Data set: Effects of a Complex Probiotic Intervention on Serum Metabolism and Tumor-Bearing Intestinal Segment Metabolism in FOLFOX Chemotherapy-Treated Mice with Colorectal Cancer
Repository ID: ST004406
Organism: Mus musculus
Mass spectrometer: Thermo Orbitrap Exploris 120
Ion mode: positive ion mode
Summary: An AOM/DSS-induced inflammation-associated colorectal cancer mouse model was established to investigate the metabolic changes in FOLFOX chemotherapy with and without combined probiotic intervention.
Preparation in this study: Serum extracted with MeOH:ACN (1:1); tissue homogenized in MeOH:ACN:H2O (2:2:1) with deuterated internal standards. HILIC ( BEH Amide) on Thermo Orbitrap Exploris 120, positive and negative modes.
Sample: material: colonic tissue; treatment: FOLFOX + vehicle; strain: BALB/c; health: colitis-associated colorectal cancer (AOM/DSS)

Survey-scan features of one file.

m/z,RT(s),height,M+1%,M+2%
249.108,239,2.1e5,-,-
112.050,239,1.5e5,-,-
447.220,239,1.4e5,-,-
204.098,239,1.0e5,-,-
323.102,239,1.0e5,-,-
230.995,241,1.1e6,-,-
822.991,241,8.6e5,25,34
939.982,241,5.3e5,-,-
575.977,241,3.6e5,-,-
460.983,241,3.3e5,-,-
250.017,241,2.6e5,-,-
365.010,241,2.4e5,-,-
345.989,241,1.9e5,-,-
995.482,241,1.8e5,-,-
942.940,241,1.5e5,-,-
116.001,241,9.7e4,-,-
232.991,241,9.0e4,-,-
712.953,242,2.6e5,-,-
465.924,242,2.3e5,18,30
827.947,242,1.3e5,-,-
580.918,242,1.0e5,-,-
137.983,242,5.7e5,-,-
235.950,242,2.5e5,-,-
350.932,242,1.8e5,-,-
366.909,242,1.5e5,-,-
153.957,242,1.2e5,-,-
220.916,242,1.1e5,-,-
565.138,242,1.1e5,-,-
268.951,242,1.0e5,-,-
204.086,243,3.3e5,-,-
257.932,243,3.2e5,-,-
240.906,243,2.0e5,-,-
276.964,243,1.5e5,-,-
470.881,243,1.4e5,-,-
186.076,243,1.3e5,-,-
273.906,243,1.2e5,-,-
372.926,243,1.1e5,-,-
486.857,243,1.1e5,-,-
487.921,243,9.7e4,-,-
191.066,243,9.0e4,-,-
602.914,243,8.9e4,-,-
371.864,243,8.6e4,-,-
262.888,244,1.3e6,-,-
278.862,244,1.0e6,-,-
158.912,244,7.8e5,-,-
276.119,244,6.1e5,13,-
248.160,244,4.7e5,11,-
398.811,244,3.8e5,-,-
202.997,244,3.3e5,-,-
382.837,244,3.1e5,-,-
294.836,244,3.0e5,-,-
218.974,244,2.8e5,-,-
174.886,244,1.7e5,-,-
414.785,244,1.7e5,-,-
297.897,244,1.5e5,-,-
219.097,244,1.4e5,-,-
280.858,244,1.3e5,-,-
281.920,244,1.1e5,-,-
229.118,244,1.1e5,-,-
264.884,244,9.9e4,-,-
256.880,244,8.0e4,-,-
244.023,244,7.8e4,-,-
226.084,244,7.4e5,-,-
128.070,244,4.9e5,-,-
262.103,244,3.0e5,-,-
213.123,244,2.4e5,-,-
205.081,244,2.3e5,-,-
249.108,244,2.0e5,-,-
261.119,244,1.9e5,-,-
165.066,244,1.7e5,-,-
397.208,244,1.6e5,-,-
70.065,244,1.6e5,-,-
272.088,244,1.4e5,-,-
488.235,244,1.3e5,-,-
89.034,244,1.1e5,-,-
150.112,245,7.8e5,6,-
203.102,245,7.6e5,8,-
120.065,245,7.6e5,-,-
164.920,245,7.3e5,-,-
154.074,245,7.1e5,-,-
133.061,245,6.4e5,-,-
174.087,245,5.9e5,-,-
221.113,245,4.5e5,-,-
84.044,245,4.5e5,-,-
176.103,245,3.9e5,-,-
284.870,245,1.8e5,-,-
159.076,245,1.8e5,-,-
300.844,245,1.8e5,-,-
278.160,245,1.6e5,-,-
177.033,245,1.4e5,-,-
129.066,245,1.4e5,-,-
426.048,245,1.3e5,-,-
101.071,245,1.2e5,-,-
185.092,245,1.1e5,-,-
363.187,245,1.1e5,-,-
418.205,245,9.8e4,-,-
411.745,245,9.5e4,47,-
414.246,245,9.4e4,-,-
87.055,245,8.5e4,-,-
249.119,245,8.5e4,-,-
157.083,246,4.6e5,-,-
180.894,246,4.1e5,-,-
91.050,246,3.4e5,-,-
292.114,246,2.1e5,-,-
102.055,246,1.8e5,-,-
211.191,246,1.5e5,-,-
196.868,246,1.5e5,-,-
370.052,246,1.2e5,-,-
330.073,246,1.2e5,-,-
120.011,246,1.0e5,-,-
262.897,246,8.2e4,-,-
247.129,246,8.1e4,-,-
260.172,247,7.8e5,10,-
324.059,247,2.6e5,-,-
346.040,247,1.4e5,-,-
214.969,247,8.2e4,-,-
285.119,247,2.7e5,-,-
163.050,247,1.8e5,-,-
250.645,247,1.3e5,-,-
361.183,247,1.2e5,-,-
168.077,247,1.1e5,-,-
332.131,247,9.0e4,-,-
246.156,248,1.1e6,8,-
317.193,248,4.7e5,13,-
112.087,248,3.6e5,-,-
180.088,248,3.0e5,-,-
353.974,248,2.0e5,-,-
246.108,248,1.4e5,-,-
271.104,248,1.4e5,-,-
276.166,248,1.2e5,-,-
240.132,248,1.2e5,-,-
216.014,249,6.0e5,-,-
188.114,249,3.3e5,-,-
234.025,249,3.3e5,-,-
475.263,249,2.8e5,-,-
237.996,249,2.1e5,-,-
133.097,249,1.8e5,-,-
249.999,249,1.7e5,-,-
568.140,249,1.4e5,-,-
143.081,249,1.3e5,-,-
231.988,249,1.2e5,-,-
351.158,249,1.0e5,-,-
289.187,249,1.0e5,-,-
253.970,249,1.0e5,-,-
171.088,249,8.4e4,-,-
416.226,249,7.9e4,-,-
290.146,250,1.2e6,9,-
313.064,250,8.3e5,-,-
170.092,250,7.7e5,-,-
262.151,250,7.6e5,8,-
140.002,250,5.6e5,-,-
568.185,250,4.5e5,25,-
489.115,250,4.4e5,-,-
331.044,250,3.6e5,-,-
238.135,250,3.1e5,-,-
563.230,250,2.6e5,-,-
124.024,250,2.5e5,-,-
546.203,250,2.0e5,-,-
84.081,250,1.8e5,-,-
584.159,250,1.4e5,-,-
182.081,250,1.1e5,-,-
353.027,250,1.1e5,-,-
229.129,250,9.6e4,-,-
364.065,250,9.1e4,-,-
372.957,250,8.8e4,-,-
88.050,250,8.5e4,-,-
274.990,250,3.7e5,-,-
290.964,250,2.1e5,-,-
213.098,250,2.0e5,-,-
227.114,250,1.5e5,-,-
404.226,250,1.2e5,-,-
342.166,250,1.0e5,-,-
241.031,250,9.7e4,-,-
284.135,250,9.4e4,-,-
184.958,250,9.4e4,-,-
253.008,250,8.5e4,-,-
247.094,251,1.2e6,-,-
322.070,251,8.4e5,11,-
174.135,251,6.7e5,-,-
261.156,251,6.6e5,11,9
345.071,251,3.2e5,-,-
204.086,251,1.7e5,-,-
112.050,251,1.5e5,-,-
363.082,251,8.9e4,-,-
112.039,251,8.6e4,-,-
268.104,251,8.2e4,-,-
186.076,251,7.8e4,-,-
361.079,252,3.1e5,-,-
339.097,252,2.6e5,-,-
447.068,252,1.8e5,-,-
180.978,252,9.2e4,-,-
357.225,252,8.2e4,-,-
377.053,252,7.9e4,-,-
223.082,253,5.3e5,-,-
476.247,253,3.5e5,-,-
356.076,253,2.8e5,-,-
374.215,253,2.2e5,-,-
343.234,253,1.7e5,-,-
104.992,253,1.3e5,-,-
112.062,253,1.1e5,-,-
